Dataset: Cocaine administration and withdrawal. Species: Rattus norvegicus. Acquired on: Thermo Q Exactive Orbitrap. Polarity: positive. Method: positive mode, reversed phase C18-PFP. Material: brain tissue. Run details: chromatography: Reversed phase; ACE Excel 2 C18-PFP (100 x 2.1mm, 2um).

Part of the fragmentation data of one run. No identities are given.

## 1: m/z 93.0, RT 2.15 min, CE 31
{"peaks": {"56.7": 3,"57.3": 14,"75.1": 100}}

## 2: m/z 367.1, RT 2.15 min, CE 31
{"peaks": {"229.2": 12,"271.1": 4,"331.2": 12,"349.1": 100}}

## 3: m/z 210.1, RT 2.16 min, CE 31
{"peaks": {"191.2": 29,"192.1": 100,"193.1": 42}}

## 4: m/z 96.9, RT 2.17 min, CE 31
{"peaks": {"55.2": 26,"69.1": 100,"79.2": 53,"97.3": 13}}

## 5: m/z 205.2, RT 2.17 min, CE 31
{"peaks": {"188.1": 100}}

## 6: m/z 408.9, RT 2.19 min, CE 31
{"peaks": {"146.1": 3,"188.1": 33,"205.1": 100}}

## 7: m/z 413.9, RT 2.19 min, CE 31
{"peaks": {"146.1": 3,"188.1": 33,"190.2": 2,"191.1": 11,"192.2": 13,"193.3": 4,"205.1": 100,"206.2": 3,"209.1": 73,"210.1": 39}}

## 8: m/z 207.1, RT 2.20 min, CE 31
{"peaks": {"189.1": 100,"190.2": 14}}

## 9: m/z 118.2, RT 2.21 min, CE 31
{"peaks": {"72.1": 100}}

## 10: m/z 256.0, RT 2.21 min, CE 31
{"peaks": {"239.2": 100}}

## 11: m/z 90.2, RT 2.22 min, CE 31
{"peaks": {"60.8": 8,"61.9": 84,"72.1": 100,"73.2": 6,"90.1": 4}}

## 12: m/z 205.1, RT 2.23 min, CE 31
{"peaks": {"188.1": 100}}

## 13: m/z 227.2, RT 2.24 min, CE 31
{"peaks": {"100.1": 6,"117.1": 2,"209.2": 100}}

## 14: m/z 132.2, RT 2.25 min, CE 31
{"peaks": {"86.3": 100}}

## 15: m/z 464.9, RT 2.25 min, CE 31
{"peaks": {"161.2": 4,"189.1": 11,"395.4": 7,"396.0": 4,"409.3": 7,"438.2": 6,"444.2": 100,"446.4": 7,"447.2": 5,"452.9": 27}}

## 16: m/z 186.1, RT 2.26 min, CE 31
{"peaks": {"110.1": 64,"123.2": 18,"139.1": 19,"140.1": 18,"151.0": 12,"157.1": 26,"167.1": 100,"168.1": 44,"169.0": 79,"170.0": 33}}

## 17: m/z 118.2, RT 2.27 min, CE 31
{"peaks": {"72.1": 100}}

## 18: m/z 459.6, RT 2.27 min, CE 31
{"peaks": {"156.1": 59,"358.5": 7,"368.2": 44,"377.1": 14,"412.2": 17,"427.2": 18,"443.3": 36,"446.1": 49,"450.5": 100,"459.8": 7}}

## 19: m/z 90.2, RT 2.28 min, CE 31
{"peaks": {"60.3": 5,"61.4": 29,"62.0": 54,"72.1": 100,"72.9": 4}}

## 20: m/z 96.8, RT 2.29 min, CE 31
{"peaks": {"55.1": 41,"67.1": 9,"67.8": 2,"69.2": 100,"79.1": 94,"88.1": 2,"97.1": 7}}

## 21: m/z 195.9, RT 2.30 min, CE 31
{"peaks": {"89.1": 2,"133.2": 3,"137.1": 2,"151.1": 4,"154.2": 4,"163.9": 100,"167.1": 3,"177.0": 5,"178.0": 5}}

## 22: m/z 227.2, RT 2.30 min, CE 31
{"peaks": {"100.1": 6,"117.1": 2,"209.2": 100,"210.2": 4}}

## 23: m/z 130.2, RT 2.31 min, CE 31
{"peaks": {"57.2": 15,"74.1": 100,"75.2": 3,"84.0": 5,"102.2": 3,"111.1": 2,"112.2": 4,"130.2": 52}}

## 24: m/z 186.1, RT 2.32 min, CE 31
{"peaks": {"71.1": 20,"110.1": 59,"117.1": 39,"123.1": 15,"139.2": 19,"157.1": 24,"167.0": 100,"168.2": 50,"169.0": 74,"170.0": 33}}

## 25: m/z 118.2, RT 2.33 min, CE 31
{"peaks": {"72.1": 100}}

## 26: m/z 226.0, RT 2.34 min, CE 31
{"peaks": {"166.0": 14,"169.2": 14,"181.1": 12,"183.2": 15,"193.0": 13,"194.2": 22,"197.1": 24,"207.1": 26,"208.0": 26,"209.2": 100}}

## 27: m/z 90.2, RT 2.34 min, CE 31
{"peaks": {"58.1": 3,"60.1": 3,"61.5": 31,"62.2": 48,"72.1": 100,"73.1": 5,"90.1": 2}}

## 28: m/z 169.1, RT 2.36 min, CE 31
{"peaks": {"107.1": 8,"109.2": 5,"123.1": 15,"136.3": 3,"137.1": 23,"140.2": 4,"141.2": 34,"150.2": 11,"151.1": 100,"152.1": 4}}

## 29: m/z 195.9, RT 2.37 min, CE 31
{"peaks": {"151.1": 3,"153.1": 2,"154.1": 2,"163.9": 100,"177.1": 4,"178.1": 4,"179.1": 2}}

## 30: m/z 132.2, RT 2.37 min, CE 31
{"peaks": {"86.1": 100}}

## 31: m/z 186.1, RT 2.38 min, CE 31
{"peaks": {"110.1": 60,"123.2": 23,"139.2": 17,"140.1": 17,"151.1": 13,"157.1": 22,"167.1": 97,"168.2": 47,"169.0": 100,"170.1": 26}}

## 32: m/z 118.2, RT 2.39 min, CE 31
{"peaks": {"72.1": 100}}

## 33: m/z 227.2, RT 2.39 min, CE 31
{"peaks": {"100.1": 6,"117.1": 2,"209.2": 100}}

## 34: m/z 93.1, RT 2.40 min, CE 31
{"peaks": {"57.2": 10,"75.1": 100}}

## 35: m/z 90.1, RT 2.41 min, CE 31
{"peaks": {"60.4": 4,"61.4": 21,"62.1": 54,"72.1": 100,"73.3": 6,"83.2": 3,"90.0": 4}}

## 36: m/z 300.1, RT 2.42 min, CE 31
{"peaks": {"283.1": 100}}

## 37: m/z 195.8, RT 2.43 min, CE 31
{"peaks": {"89.2": 3,"133.1": 2,"149.1": 2,"150.3": 2,"151.1": 6,"154.1": 3,"163.9": 100,"167.2": 3,"177.1": 8,"178.0": 7}}

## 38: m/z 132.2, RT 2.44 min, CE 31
{"peaks": {"86.2": 100}}

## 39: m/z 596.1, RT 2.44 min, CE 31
{"peaks": {"452.4": 19,"460.5": 100,"461.4": 9,"488.0": 51,"488.8": 6,"493.1": 11,"501.8": 72,"502.4": 35,"526.0": 24,"583.4": 5}}

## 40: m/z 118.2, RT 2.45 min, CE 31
{"peaks": {"72.1": 100}}

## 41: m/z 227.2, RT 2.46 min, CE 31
{"peaks": {"100.2": 6,"209.2": 100}}

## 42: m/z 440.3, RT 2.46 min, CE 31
{"peaks": {"135.2": 4,"152.1": 34,"153.1": 3,"176.2": 2,"194.2": 3,"223.1": 100,"224.2": 10,"267.2": 2,"393.8": 3}}

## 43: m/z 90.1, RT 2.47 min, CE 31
{"peaks": {"57.2": 2,"61.1": 23,"62.0": 54,"72.1": 100,"73.2": 5,"90.3": 2}}

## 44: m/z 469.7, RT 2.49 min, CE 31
{"peaks": {"161.2": 4,"189.0": 10,"286.3": 4,"402.4": 10,"416.4": 5,"442.8": 5,"446.3": 6,"448.9": 100,"451.6": 3,"457.7": 39}}

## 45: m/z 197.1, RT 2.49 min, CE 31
{"peaks": {"70.2": 5,"124.2": 4,"141.2": 3,"151.1": 9,"164.0": 15,"165.0": 3,"169.2": 19,"178.2": 12,"179.1": 100,"180.1": 5}}

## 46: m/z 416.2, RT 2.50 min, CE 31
{"peaks": {"343.1": 5,"399.0": 100}}

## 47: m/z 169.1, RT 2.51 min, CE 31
{"peaks": {"151.1": 100}}

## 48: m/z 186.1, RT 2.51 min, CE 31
{"peaks": {"110.1": 29,"123.2": 15,"126.2": 12,"140.2": 10,"151.2": 12,"157.1": 11,"167.1": 28,"168.2": 39,"169.1": 100,"170.1": 19}}

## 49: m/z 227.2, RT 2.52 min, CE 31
{"peaks": {"100.1": 6,"117.2": 3,"209.2": 100,"210.2": 5}}

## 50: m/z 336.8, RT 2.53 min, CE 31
{"peaks": {"278.1": 26,"291.2": 8,"293.2": 14,"294.2": 10,"295.1": 100,"309.2": 13,"310.1": 15,"318.2": 11,"319.2": 23,"320.1": 19}}

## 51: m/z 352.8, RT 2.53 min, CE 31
{"peaks": {"162.0": 13,"202.1": 5,"214.0": 27,"215.1": 20,"216.1": 16,"217.1": 5,"294.1": 38,"311.1": 100,"334.2": 5,"335.2": 9}}

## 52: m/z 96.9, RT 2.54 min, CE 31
{"peaks": {"55.1": 29,"67.1": 18,"68.1": 5,"69.0": 100,"79.2": 58,"97.2": 6}}

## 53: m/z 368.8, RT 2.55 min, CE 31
{"peaks": {"185.1": 100,"281.0": 15,"322.4": 15,"324.2": 14,"338.2": 68,"339.1": 48,"340.6": 19,"341.2": 35,"360.3": 28,"361.2": 26}}

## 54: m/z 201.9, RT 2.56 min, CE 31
{"peaks": {"129.1": 9,"142.2": 16,"143.1": 8,"155.0": 7,"156.0": 15,"159.1": 100,"160.2": 16,"183.1": 28,"184.1": 47,"185.1": 20}}

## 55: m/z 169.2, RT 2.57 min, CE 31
{"peaks": {"150.1": 21,"151.1": 100,"152.1": 4}}

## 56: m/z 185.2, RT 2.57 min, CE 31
{"peaks": {"109.1": 5,"110.1": 100,"111.1": 3,"166.1": 2,"167.1": 28}}

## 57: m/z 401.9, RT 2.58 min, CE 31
{"peaks": {"251.2": 22,"283.2": 39,"355.4": 19,"357.2": 45,"358.1": 25,"360.2": 25,"373.2": 28,"383.0": 29,"384.1": 76,"385.1": 100}}

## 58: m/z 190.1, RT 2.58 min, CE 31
{"peaks": {"144.1": 8,"172.0": 100,"173.1": 10,"190.1": 25}}

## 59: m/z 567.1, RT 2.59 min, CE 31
{"peaks": {"177.1": 7,"205.1": 8,"333.2": 7,"511.6": 100,"516.0": 21,"548.5": 3,"549.2": 6,"550.3": 3,"557.9": 9,"558.6": 5}}

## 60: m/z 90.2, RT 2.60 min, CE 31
{"peaks": {"60.5": 4,"61.5": 34,"62.1": 58,"72.1": 100,"73.0": 5,"90.1": 5}}
